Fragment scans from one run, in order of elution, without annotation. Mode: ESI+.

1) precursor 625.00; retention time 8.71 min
-----
84.9600:10,
201.0470:7,
250.2172:10,
279.0939:8,
282.2228:7,
298.3474:7,
425.2146:8,
429.1888:19,
511.2516:100,
512.2546:25
-----

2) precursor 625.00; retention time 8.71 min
-----
84.9601:9,
201.0478:7,
250.2170:12,
262.2170:7,
279.0944:9,
298.3469:7,
425.2159:7,
429.1884:19,
511.2517:100,
512.2551:24
-----

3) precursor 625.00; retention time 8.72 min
-----
84.9595:9,
201.0475:8,
250.2174:11,
262.2176:7,
279.0933:8,
282.2214:7,
425.2153:6,
429.1885:18,
511.2516:100,
512.2549:23
-----

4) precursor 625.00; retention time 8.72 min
-----
84.9599:8,
201.0467:8,
250.2168:11,
262.2170:6,
276.0969:6,
279.0938:8,
282.2217:7,
429.1891:14,
511.2513:100,
512.2548:24
-----

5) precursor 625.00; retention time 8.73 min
-----
84.9598:8,
201.0471:7,
250.2171:11,
262.2166:6,
276.0976:7,
279.0935:8,
282.2224:6,
429.1886:11,
511.2515:100,
512.2551:25
-----

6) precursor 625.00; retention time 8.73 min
-----
84.9598:9,
201.0473:10,
250.2169:11,
262.2170:8,
276.0975:9,
279.0939:10,
304.3006:8,
429.1876:9,
511.2516:100,
512.2552:25
-----

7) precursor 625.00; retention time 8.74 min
-----
84.9600:11,
201.0476:9,
250.2173:14,
262.2166:9,
276.0973:9,
279.0938:10,
304.3007:11,
429.1893:7,
511.2516:100,
512.2557:23
-----

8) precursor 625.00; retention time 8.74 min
-----
84.9599:13,
201.0465:12,
250.2168:16,
262.2179:12,
276.0978:13,
279.0938:14,
304.3002:13,
342.3158:8,
511.2518:100,
512.2549:23
-----

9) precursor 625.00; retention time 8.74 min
-----
84.9598:17,
201.0467:16,
250.2176:19,
262.2167:14,
276.0970:17,
279.0934:19,
282.2226:10,
304.3003:16,
511.2516:100,
512.2547:24
-----

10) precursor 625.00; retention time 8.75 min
-----
84.9597:21,
201.0471:22,
250.2170:22,
262.2168:18,
276.0972:24,
279.0936:22,
304.2999:15,
319.2257:13,
511.2511:100,
512.2557:22
-----

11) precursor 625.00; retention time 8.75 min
-----
84.9599:24,
201.0470:20,
250.2168:23,
262.2169:21,
276.0964:23,
279.0942:21,
319.2251:13,
328.3007:12,
511.2520:100,
512.2556:23
-----

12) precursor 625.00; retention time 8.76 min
-----
84.9599:20,
201.0473:16,
250.2161:21,
262.2180:19,
276.0970:24,
279.0938:16,
319.2247:12,
429.1893:12,
511.2521:100,
512.2552:22
-----

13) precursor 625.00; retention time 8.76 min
-----
84.9596:17,
201.0464:15,
250.2170:19,
262.2169:15,
276.0967:22,
279.0945:16,
357.1676:11,
429.1888:13,
511.2519:100,
512.2551:22
-----

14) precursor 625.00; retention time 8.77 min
-----
84.9603:14,
201.0460:14,
250.2165:16,
262.2176:16,
276.0972:20,
279.0937:14,
357.1681:14,
429.1893:11,
511.2514:100,
512.2546:23
-----

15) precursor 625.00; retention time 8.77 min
-----
84.9603:15,
201.0476:13,
250.2175:17,
262.2181:16,
276.0967:19,
279.0939:15,
357.1671:15,
429.1893:12,
511.2518:100,
512.2553:22
-----

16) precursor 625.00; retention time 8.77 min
-----
84.9603:16,
201.0465:13,
250.2164:16,
262.2165:16,
276.0967:21,
279.0942:15,
343.1317:15,
357.1677:17,
511.2518:100,
512.2557:21
-----

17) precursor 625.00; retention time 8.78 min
-----
84.9602:19,
201.0473:19,
250.2170:22,
262.2173:22,
276.0976:27,
279.0939:22,
343.1319:26,
357.1678:19,
511.2518:100,
512.2554:22
-----

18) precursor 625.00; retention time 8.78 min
-----
84.9597:23,
201.0471:24,
250.2172:28,
262.2174:27,
276.0970:31,
279.0937:28,
343.1320:46,
357.1678:19,
511.2516:100,
512.2562:21
-----

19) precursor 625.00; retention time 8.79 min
-----
84.9602:35,
201.0472:29,
250.2160:36,
262.2176:40,
276.0968:46,
279.0935:37,
327.1939:22,
337.1146:31,
343.1317:72,
511.2517:100
-----

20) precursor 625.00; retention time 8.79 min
-----
84.9605:49,
201.0468:42,
250.2168:48,
262.2168:52,
276.0972:60,
279.0937:44,
327.1945:37,
337.1141:40,
343.1322:98,
511.2515:100
-----

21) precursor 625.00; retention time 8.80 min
-----
84.9601:40,
201.0465:38,
250.2164:45,
262.2169:49,
276.0970:61,
279.0932:47,
327.1928:40,
337.1147:43,
343.1315:100,
511.2512:100
-----

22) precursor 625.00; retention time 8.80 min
-----
84.9604:34,
201.0466:31,
250.2176:40,
262.2167:37,
276.0970:48,
279.0936:33,
327.1931:34,
337.1146:37,
343.1323:81,
511.2512:100
-----

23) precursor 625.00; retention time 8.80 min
-----
84.9598:23,
201.0470:23,
250.2169:30,
262.2173:32,
276.0975:37,
279.0939:26,
327.1929:22,
337.1155:25,
343.1320:54,
511.2518:100
-----

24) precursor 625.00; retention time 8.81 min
-----
84.9597:18,
201.0467:17,
250.2167:22,
262.2171:22,
276.0977:32,
279.0929:18,
343.1319:38,
357.1678:17,
511.2519:100,
512.2551:22
-----

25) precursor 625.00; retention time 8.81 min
-----
84.9603:16,
250.2172:18,
262.2173:18,
276.0970:22,
279.0935:16,
319.2247:14,
343.1314:24,
357.1671:18,
511.2513:100,
512.2555:23
-----

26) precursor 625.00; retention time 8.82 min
-----
84.9601:13,
250.2169:13,
262.2171:13,
276.0969:18,
279.0940:12,
329.1728:12,
343.1321:17,
357.1671:15,
511.2516:100,
512.2544:23
-----

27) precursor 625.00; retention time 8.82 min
-----
84.9600:12,
250.2175:12,
262.2169:12,
276.0968:14,
319.2251:10,
327.1583:16,
343.1309:12,
357.1683:13,
511.2515:100,
512.2546:22
-----

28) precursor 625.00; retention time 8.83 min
-----
84.9600:10,
250.2168:11,
262.2172:10,
276.0971:14,
279.0935:10,
319.2243:10,
327.1574:20,
329.1719:10,
511.2513:100,
512.2556:23
-----

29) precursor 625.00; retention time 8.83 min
-----
84.9599:9,
201.0470:9,
250.2164:11,
262.2173:11,
276.0965:13,
279.0935:9,
327.1567:23,
329.1723:9,
511.2511:100,
512.2548:24
-----

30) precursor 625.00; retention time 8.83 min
-----
84.9597:9,
201.0471:9,
250.2164:10,
262.2169:10,
276.0967:15,
279.0935:9,
319.2249:8,
327.1566:24,
511.2516:100,
512.2552:24
-----

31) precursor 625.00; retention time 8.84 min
-----
84.9598:11,
143.0857:9,
250.2172:12,
262.2177:11,
276.0969:17,
279.0940:11,
319.2247:10,
327.1569:26,
511.2516:100,
512.2551:23
-----

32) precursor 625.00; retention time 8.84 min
-----
84.9599:11,
201.0472:10,
250.2166:13,
262.2172:13,
276.0969:21,
279.0933:12,
319.2246:11,
327.1573:27,
511.2519:100,
512.2554:23
-----

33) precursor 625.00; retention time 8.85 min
-----
84.9599:13,
201.0468:11,
250.2174:16,
262.2172:16,
276.0968:25,
279.0935:12,
319.2247:10,
327.1571:26,
511.2511:100,
512.2553:24
-----

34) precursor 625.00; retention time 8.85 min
-----
84.9601:13,
201.0471:11,
250.2171:16,
262.2170:16,
276.0969:26,
279.0937:11,
319.2249:11,
327.1567:24,
511.2511:100,
512.2538:23
-----

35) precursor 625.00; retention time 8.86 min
-----
84.9599:12,
201.0466:14,
250.2166:14,
262.2162:12,
276.0966:21,
279.0933:14,
319.2253:9,
327.1572:22,
511.2510:100,
512.2548:24
-----

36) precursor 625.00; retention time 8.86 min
-----
84.9594:9,
201.0471:9,
250.2166:12,
262.2169:11,
276.0963:16,
279.0930:10,
319.2245:7,
327.1567:27,
511.2507:100,
512.2544:24
-----

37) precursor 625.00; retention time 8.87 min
-----
84.9598:9,
201.0468:9,
250.2169:11,
262.2164:10,
276.0974:16,
279.0935:9,
319.2241:8,
327.1569:35,
511.2515:100,
512.2548:25
-----

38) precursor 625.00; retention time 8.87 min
-----
84.9601:8,
201.0470:8,
250.2170:9,
262.2163:9,
276.0971:14,
279.0939:7,
327.1566:41,
333.1467:9,
511.2508:100,
512.2540:23
-----

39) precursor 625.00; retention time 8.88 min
-----
84.9597:10,
201.0472:9,
250.2169:11,
262.2167:11,
276.0967:14,
327.1567:53,
328.1596:9,
333.1472:15,
511.2513:100,
512.2548:24
-----

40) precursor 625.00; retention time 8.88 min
-----
84.9602:10,
250.2168:11,
262.2173:11,
276.0966:15,
319.2244:10,
327.1567:63,
328.1606:11,
333.1463:21,
511.2511:100,
512.2545:23
-----

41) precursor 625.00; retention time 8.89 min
-----
201.0470:14,
250.2171:14,
262.2171:14,
276.0964:19,
279.0933:14,
283.2641:15,
327.1564:75,
333.1463:28,
511.2510:100,
512.2545:24
-----

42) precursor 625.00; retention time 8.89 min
-----
84.9600:14,
250.2172:16,
262.2170:15,
276.0972:24,
283.2634:34,
319.2243:14,
327.1571:77,
333.1456:29,
511.2513:100,
512.2541:22
-----

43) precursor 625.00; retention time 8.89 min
-----
84.9599:16,
246.1282:18,
250.2168:16,
262.2169:16,
276.0963:31,
283.2631:56,
327.1566:75,
333.1462:27,
511.2511:100,
512.2540:23
-----

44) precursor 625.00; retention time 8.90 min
-----
84.9597:15,
246.1283:21,
262.2164:16,
276.0970:29,
283.2632:62,
319.2248:15,
327.1569:58,
333.1468:19,
511.2510:100,
512.2546:23
-----

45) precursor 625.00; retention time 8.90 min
-----
246.1274:24,
250.2164:14,
262.2165:17,
276.0965:32,
279.0931:16,
283.2633:55,
319.2240:15,
327.1565:43,
511.2511:100,
512.2543:24
-----

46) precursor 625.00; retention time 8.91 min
-----
246.1280:24,
262.2172:17,
276.0964:31,
279.0937:15,
283.2628:45,
306.2044:18,
319.2248:16,
327.1576:33,
511.2512:100,
512.2553:24
-----

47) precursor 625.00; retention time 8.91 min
-----
246.1276:22,
262.2167:17,
276.0966:29,
279.0928:14,
283.2631:28,
306.2046:25,
319.2248:15,
327.1572:20,
511.2509:100,
512.2543:24
-----

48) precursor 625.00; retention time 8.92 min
-----
84.9597:15,
246.1278:21,
262.2166:15,
270.3154:15,
276.0971:28,
279.0934:17,
283.2628:15,
306.2039:31,
511.2510:100,
512.2542:23
-----

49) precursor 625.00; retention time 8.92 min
-----
84.9597:16,
201.0465:16,
246.1275:17,
262.2171:18,
270.3157:22,
276.0969:25,
306.2050:38,
327.0780:19,
511.2513:100,
512.2548:21
-----

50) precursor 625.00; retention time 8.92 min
-----
84.9597:18,
250.2164:19,
262.2167:20,
270.3156:23,
276.0969:24,
306.2045:37,
319.2244:17,
327.0776:26,
511.2515:100,
512.2550:23
-----

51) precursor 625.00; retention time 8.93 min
-----
84.9602:18,
250.2168:20,
262.2170:20,
270.3159:25,
276.0974:23,
306.2050:32,
319.2247:20,
327.0786:39,
511.2516:100,
512.2556:20
-----

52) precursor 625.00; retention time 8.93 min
-----
84.9598:21,
250.2175:23,
262.2163:25,
270.3153:23,
276.0971:27,
306.2061:28,
319.2248:21,
327.0783:41,
511.2514:100,
512.2559:21
-----

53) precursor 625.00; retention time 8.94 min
-----
84.9595:21,
201.0467:19,
250.2168:26,
262.2169:24,
276.0968:22,
279.0932:22,
319.2243:22,
327.0774:37,
511.2514:100,
512.2551:21
-----

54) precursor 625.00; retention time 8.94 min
-----
84.9600:25,
201.0471:26,
250.2168:29,
262.2172:26,
279.0935:24,
319.2240:26,
327.0787:33,
439.2303:29,
511.2514:100,
512.2563:22
-----

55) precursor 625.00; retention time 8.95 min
-----
84.9601:25,
201.0470:26,
250.2167:33,
262.2170:30,
279.0933:27,
319.2251:31,
439.2296:59,
511.2511:100,
512.2562:22,
597.2871:24
-----

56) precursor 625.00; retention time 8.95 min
-----
84.9600:24,
201.0467:21,
250.2178:27,
262.2170:25,
279.0932:23,
319.2249:23,
439.2306:100,
440.2341:19,
511.2520:78,
597.2883:23
-----

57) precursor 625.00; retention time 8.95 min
-----
84.9597:13,
201.0468:11,
250.2169:15,
262.2171:15,
279.0930:12,
319.2247:15,
439.2304:100,
440.2335:20,
511.2513:46,
597.2880:17
-----

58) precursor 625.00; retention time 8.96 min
-----
84.9600:9,
201.0466:8,
250.2173:10,
262.2164:9,
279.0938:9,
319.2246:10,
439.2300:100,
440.2333:22,
511.2511:25,
597.2886:13
-----

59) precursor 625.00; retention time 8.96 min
-----
84.9597:6,
201.0468:6,
250.2170:6,
262.2163:6,
279.0934:7,
319.2246:7,
439.2302:100,
440.2336:22,
511.2508:14,
597.2878:10
-----

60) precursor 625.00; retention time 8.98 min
-----
91.0546:4,
240.2689:4,
262.2174:5,
319.2243:5,
327.1575:7,
332.3312:11,
439.2298:100,
440.2336:22,
511.2510:6,
597.2884:7
-----

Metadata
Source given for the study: cover crops
Setting: hydroponic
Method: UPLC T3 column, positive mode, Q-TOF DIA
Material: root exudate
Dataset: CoverCrop RootExudates LCMS/MS DIA
